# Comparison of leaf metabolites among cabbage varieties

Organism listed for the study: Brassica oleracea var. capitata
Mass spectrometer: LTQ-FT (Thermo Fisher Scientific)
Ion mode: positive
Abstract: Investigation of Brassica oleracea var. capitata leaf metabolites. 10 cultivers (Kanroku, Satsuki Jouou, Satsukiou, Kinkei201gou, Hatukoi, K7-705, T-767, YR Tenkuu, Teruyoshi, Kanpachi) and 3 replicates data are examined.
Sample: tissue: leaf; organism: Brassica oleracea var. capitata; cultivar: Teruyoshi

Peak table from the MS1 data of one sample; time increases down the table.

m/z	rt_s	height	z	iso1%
267.951	256	2.7e4	-	-
307.989	256	8.1e3	-	-
540.947	256	7.9e3	-	-
1080.888	256	7.4e3	-	-
611.300	256	6.3e3	-	-
1081.225	256	5.5e3	-	-
310.995	256	4.9e3	-	-
308.009	256	4.2e3	-	-
1118.657	256	3.5e3	-	-
819.399	256	3.5e3	-	-
1217.604	256	3.5e3	-	-
812.401	256	3.1e3	-	-
986.309	256	3.0e3	-	-
381.035	256	2.8e3	-	-
810.477	256	2.3e3	-	-
378.019	256	2.0e3	-	-
312.991	256	1.6e3	-	-
609.205	258	2.4e3	-	-
1122.550	258	2.2e3	-	-
1103.639	258	2.1e3	-	-
821.868	258	2.0e3	-	-
1118.632	262	1.8e3	-	-
311.001	269	2.7e4	-	-
984.312	269	3.1e3	-	-
1107.706	269	2.3e3	-	-
1139.582	269	1.9e3	-	-
1123.718	271	1.5e4	-	-
309.986	271	4.5e3	-	-
379.038	273	7.3e3	-	-
312.998	276	1.4e4	-	-
311.992	276	1.4e4	-	-
1101.616	276	1.2e4	1	68
380.032	276	1.1e4	1	22
818.397	276	8.6e3	-	-
1220.562	276	7.1e3	-	-
818.368	276	6.2e3	-	-
608.274	276	6.0e3	-	-
821.388	276	5.6e3	-	-
236.180	276	5.4e3	-	-
308.977	276	4.4e3	-	-
1279.557	276	2.9e3	-	-
1115.022	279	2.5e3	-	-
1123.793	282	3.4e3	-	-
376.046	282	1.9e3	-	-
223.471	284	2.5e3	-	-
540.946	289	1.1e4	-	-
579.270	289	8.0e3	-	-
223.470	289	4.4e3	-	-
265.949	289	4.3e3	-	-
811.941	289	3.8e3	-	-
986.308	289	3.2e3	-	-
267.954	289	2.6e3	-	-
310.008	289	2.4e3	-	-
236.184	290	3.2e4	-	-
1101.560	290	3.8e3	-	-
1126.548	292	2.9e3	-	-
306.980	294	3.3e3	-	-
235.179	295	4.0e4	-	-
540.612	295	2.8e4	3	81
235.176	295	2.5e4	-	-
609.238	295	2.3e4	-	-
1360.760	295	2.3e4	1	131
380.032	295	1.9e4	-	-
1362.264	295	1.9e4	-	-
812.421	295	1.7e4	-	-
641.271	295	1.5e4	-	-
834.408	295	1.5e4	2	83
810.342	295	1.4e4	-	-
310.003	295	1.4e4	-	-
810.454	295	1.4e4	1	42
311.988	295	1.4e4	-	-
819.416	295	1.3e4	-	-
1104.706	295	1.1e4	-	-
379.038	295	1.1e4	-	-
1124.722	295	1.0e4	-	-
1116.057	295	1.0e4	-	-
811.440	295	9.4e3	-	-
269.948	295	9.0e3	-	-
1080.555	295	8.7e3	3	119
822.410	295	8.6e3	-	-
1125.611	295	7.4e3	-	-
310.995	295	6.9e3	-	-
844.458	295	6.5e3	-	-
307.989	295	6.0e3	-	-
308.009	295	5.5e3	-	-
611.263	295	5.4e3	-	-
818.898	295	5.3e3	-	-
822.395	295	5.1e3	-	-
818.870	295	5.1e3	-	-
810.980	295	4.2e3	-	-
821.389	295	4.1e3	-	-
609.210	295	3.9e3	-	-
1218.475	295	3.5e3	-	-
1279.557	295	3.1e3	-	-
611.310	295	2.6e3	-	-
1124.538	297	2.8e3	-	-
380.032	302	1.2e4	-	-
1101.631	302	8.7e3	-	-
812.921	302	4.1e3	-	-
611.277	302	3.6e3	-	-
1080.217	302	3.6e3	-	-
1218.466	302	3.4e3	-	-
550.828	302	2.5e3	-	-
1123.715	303	1.4e4	-	-
1101.617	307	6.6e3	-	-
311.001	311	2.0e4	-	-
821.892	312	3.3e3	-	-
821.863	312	1.5e3	-	-
810.474	312	1.3e3	-	-
310.006	317	1.7e3	-	-
380.032	319	1.2e4	-	-
1139.582	319	2.4e3	-	-
1218.480	319	2.0e3	-	-
1217.605	324	2.7e3	1	58
609.341	324	1.6e3	-	-
309.004	326	2.4e4	-	-
313.992	326	4.1e3	-	-
1419.194	326	3.4e3	-	-
381.036	326	2.1e3	-	-
235.179	331	2.3e4	-	-
1139.563	331	1.4e3	-	-
1116.558	333	1.9e3	-	-
265.954	336	1.9e4	-	-
1125.545	336	4.8e3	-	-
309.986	336	3.1e3	-	-
1218.464	336	3.0e3	-	-
811.940	336	2.2e3	-	-
611.311	336	1.4e3	-	-
1115.021	338	3.0e3	-	-
1253.531	338	1.8e3	-	-
822.914	338	1.5e3	-	-
1123.717	340	1.4e4	1	81
829.391	343	3.0e3	-	-
1218.609	343	2.0e3	-	-
1122.547	343	1.6e3	-	-
1217.464	345	3.1e3	-	-
376.046	345	1.7e3	-	-
812.375	345	1.4e3	-	-
986.309	346	2.6e3	-	-
380.032	348	1.4e4	-	-
1115.555	348	1.2e4	-	-
311.992	348	1.1e4	-	-
1101.616	348	8.9e3	-	-
379.038	348	7.4e3	-	-
819.416	348	6.8e3	-	-
834.408	348	6.3e3	-	-
1080.220	348	5.8e3	-	-
822.410	348	5.8e3	-	-
310.994	348	5.4e3	-	-
1125.726	348	4.6e3	-	-
265.952	348	4.1e3	-	-
236.180	348	4.0e3	-	-
267.946	348	3.7e3	-	-
308.998	348	3.1e3	-	-
1118.648	348	2.9e3	-	-
1114.987	348	2.6e3	-	-
309.004	350	4.0e4	1	5
265.954	350	2.8e4	-	-
308.003	350	2.8e4	-	-
609.238	350	2.3e4	-	-
267.951	350	2.2e4	-	-
540.612	350	1.5e4	-	-
810.341	350	1.2e4	2	72
1101.633	350	1.1e4	1	58
311.998	350	9.4e3	-	-
811.440	350	8.2e3	-	-
307.989	350	7.4e3	-	-
269.948	350	6.2e3	-	-
1362.767	350	6.1e3	-	-
378.040	350	4.5e3	-	-
1101.559	350	3.7e3	-	-
1233.551	350	3.6e3	-	-
309.986	350	3.4e3	-	-
642.275	350	2.7e3	-	-
810.978	350	2.2e3	-	-
1337.878	353	4.1e3	-	-
822.393	353	1.9e3	-	-
267.951	358	1.1e4	-	-
380.032	358	8.4e3	-	-
818.872	360	2.0e3	-	-
1123.051	364	1.6e3	-	-
311.001	366	3.0e4	-	-
1127.693	366	2.1e3	-	-
821.865	366	2.0e3	-	-
325.100	373	3.7e4	-	-
380.031	373	3.5e4	1	37
203.150	373	2.9e4	-	-
258.110	373	2.7e4	-	-
385.170	373	2.2e4	-	-
177.059	373	1.5e4	-	-
377.040	375	2.0e4	-	-
540.611	375	1.6e4	-	-
595.220	376	3.2e4	-	-
379.038	376	2.1e4	-	-
380.022	376	8.0e3	-	-
427.101	376	5.8e3	-	-
152.037	378	1.5e4	-	-
382.082	379	3.1e4	-	-
343.123	384	3.5e4	-	-
476.160	384	3.3e4	-	-
